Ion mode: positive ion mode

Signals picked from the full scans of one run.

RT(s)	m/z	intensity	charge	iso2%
1013	414.243	3.5e1	-	-
1013	603.510	3.1e1	-	-
1013	593.399	2.9e1	-	-
1013	600.498	2.5e1	-	-
1013	687.602	1.6e1	-	-
1014	660.592	4.2e1	-	-
1014	619.562	3.0e1	-	-
1014	564.515	6.4e1	1	-
1014	229.138	4.2e1	-	-
1014	652.615	3.5e1	-	-
1014	649.588	3.2e1	-	-
1014	628.547	3.0e1	-	-
1014	520.453	3.0e1	-	-
1014	506.433	1.8e1	-	-
1015	578.529	6.0e1	1	-
1015	548.478	3.5e1	-	-
1015	512.482	2.4e1	-	-
1015	670.584	2.3e1	-	-
1015	562.499	4.2e1	-	-
1015	581.544	4.1e1	-	-
1015	593.549	3.9e1	-	-
1015	595.554	3.0e1	-	-
1015	304.963	2.8e1	-	-
1015	666.620	2.7e1	-	-
1015	487.340	2.0e1	-	-
1015	545.442	1.7e1	-	-
1016	606.559	6.9e1	-	-
1016	637.605	3.2e1	-	-
1016	686.586	3.2e1	-	-
1016	704.645	3.0e1	-	-
1016	578.522	6.1e1	-	-
1016	618.557	5.8e1	-	-
1016	622.580	5.4e1	1	-
1016	158.965	4.1e1	-	-
1016	674.605	3.5e1	-	-
1016	522.463	3.5e1	-	-
1016	510.460	3.0e1	-	-
1016	547.471	2.1e1	-	-
1016	539.508	1.9e1	-	-
1016	599.469	1.6e1	-	-
1017	550.499	4.3e1	-	-
1017	146.982	2.7e1	-	-
1017	549.479	2.6e1	-	-
1017	419.284	2.6e1	-	-
1018	557.438	2.5e1	-	-
1018	626.512	1.9e1	-	-
1018	543.424	1.5e1	-	-
1018	278.199	3.9e1	-	-
1018	952.522	3.8e1	-	-
1019	962.484	5.9e1	-	-
1019	593.362	3.5e1	-	-
1019	248.159	2.0e1	-	-
1019	529.382	1.9e1	-	-
1019	571.460	2.3e1	-	-
1020	341.889	7.9e1	-	-
1020	376.302	6.8e1	-	-
1020	392.291	6.7e1	-	-
1020	193.153	5.1e1	-	-
1020	198.183	4.0e1	-	-
1020	597.563	2.5e1	-	-
1020	303.292	8.7e1	-	-
1020	284.172	7.4e1	-	-
1020	342.163	6.3e1	-	-
1020	649.604	5.8e1	-	-
1020	408.293	5.0e1	-	-
1020	249.165	3.9e1	-	-
1020	211.166	3.5e1	-	-
1020	1274.814	3.4e1	1	-
1020	1067.487	2.6e1	-	-
1020	651.612	2.6e1	-	-
1021	391.271	2.1e1	-	-
1021	621.570	4.5e1	-	-
1021	471.315	2.0e1	-	-
1022	664.636	5.5e1	-	-
1022	593.378	4.1e1	-	-
1022	1028.461	3.8e1	-	-
1022	584.555	2.3e1	-	-
1022	1029.496	1.9e1	-	-
1022	1024.588	1.5e1	-	-
1022	590.522	6.8e1	-	-
1022	602.520	4.9e1	1	-
1022	524.478	3.7e1	-	-
1022	586.487	2.7e1	-	-
1022	670.588	2.5e1	-	-
1022	1067.469	2.1e1	-	-
1022	779.448	1.9e1	-	-
1023	608.574	8.5e1	-	-
1023	620.560	7.3e1	-	-
1023	568.534	6.2e1	-	-
1023	624.596	5.3e1	-	-
1023	540.506	5.1e1	1	-
1023	273.157	4.9e1	-	-
1023	607.558	4.2e1	-	-
1023	595.563	3.9e1	-	-
1023	706.629	2.5e1	-	-
1023	518.435	2.1e1	-	-
1023	1000.670	1.5e1	-	-
1023	893.416	8.8e1	1	-
1023	1027.470	6.3e1	-	-
1023	792.535	3.3e1	-	-
1023	684.602	3.0e1	-	-
1023	631.556	2.9e1	-	-
1023	553.517	2.9e1	-	-
1023	539.512	2.9e1	-	-
1023	549.479	2.9e1	-	-
1024	622.576	7.9e1	-	-
1024	853.386	6.9e1	1	-
1024	648.597	6.4e1	-	-
1024	635.582	4.2e1	-	-
1024	583.562	3.4e1	-	-
1024	430.895	3.0e1	-	-
1024	702.645	2.8e1	-	-
1024	617.545	2.5e1	-	-
1024	646.576	6.6e1	-	-
1024	522.461	4.1e1	-	-
1024	600.511	3.8e1	-	-
1024	579.532	3.7e1	-	-
1024	102.134	3.4e1	-	-
1024	559.455	2.7e1	-	-
1024	714.625	2.2e1	-	-
1024	619.395	1.9e1	-	-
1024	186.142	1.8e1	-	-
1024	472.469	1.5e1	-	-
1025	694.441	8.3e1	1	-
1025	662.611	6.0e1	-	-
1025	524.470	5.3e1	-	-
1025	644.569	5.0e1	-	-
1025	630.554	4.5e1	-	-
1025	605.523	4.1e1	-	-
1025	563.496	3.7e1	-	-
1025	700.599	2.8e1	-	-
1025	368.371	2.7e1	-	-
1025	634.586	8.1e1	-	-
1025	610.582	7.0e1	-	-
1025	443.305	3.7e1	-	-
1025	560.487	3.4e1	-	-
1025	677.644	2.2e1	-	-
1026	694.454	7.9e1	-	-
1026	644.555	5.5e1	-	-
1026	690.635	4.2e1	-	-
1026	747.473	4.2e1	1	-
1026	532.431	3.9e1	-	-
1026	642.548	3.3e1	-	-
1026	691.622	2.9e1	-	-
1026	859.547	2.7e1	-	-
1026	622.587	7.7e1	-	-
1026	687.402	6.5e1	-	-
1026	581.537	4.6e1	-	-
1026	574.492	4.3e1	-	-
1026	546.459	3.7e1	-	-
1026	547.469	3.3e1	-	-
1026	498.473	2.3e1	-	-
1026	657.574	1.5e1	-	-
1027	566.522	6.5e1	-	-
1027	623.582	4.4e1	-	-
1027	649.582	3.5e1	-	-
1027	647.584	3.2e1	-	-
1027	653.634	3.1e1	-	-
1027	147.933	1.7e1	-	-
1027	592.532	8.1e1	-	-
1027	618.546	6.7e1	1	-
1027	635.597	4.2e1	-	-
1027	651.615	3.3e1	-	-
1027	215.122	3.1e1	-	-
1027	496.448	3.1e1	-	-
1027	1104.650	3.0e1	-	-
1028	580.542	8.3e1	-	-
1028	564.514	6.8e1	-	-
1028	616.540	5.4e1	-	-
1028	521.448	2.8e1	-	-
1028	681.449	2.2e1	-	-
1028	471.299	1.9e1	-	-
1028	103.960	1.8e1	-	-
1028	699.607	1.6e1	-	-
1028	867.360	1.5e1	-	-
1028	580.535	8.6e1	-	-
1028	634.577	7.8e1	-	-
1028	265.955	7.3e1	-	-
1028	662.603	5.8e1	-	-
1028	562.495	5.7e1	-	-
1028	273.161	5.4e1	-	-
1028	565.510	4.7e1	-	-
1028	536.489	4.4e1	-	-
1028	579.516	4.1e1	-	-
1028	656.571	3.9e1	-	-
1028	563.484	3.8e1	-	-
1028	583.547	3.2e1	-	-
1028	684.599	2.9e1	-	-
1028	587.475	2.7e1	-	-
1028	528.526	1.8e1	-	-
1028	726.608	1.6e1	-	-
1029	553.509	3.8e1	-	-
1029	577.512	3.6e1	-	-
1029	673.604	2.1e1	-	-
1029	632.570	7.7e1	-	-
1029	590.528	6.2e1	1	-
1029	685.146	4.0e1	-	-
1029	659.587	3.6e1	-	-
1029	597.563	3.4e1	-	-
1029	617.541	2.8e1	-	-
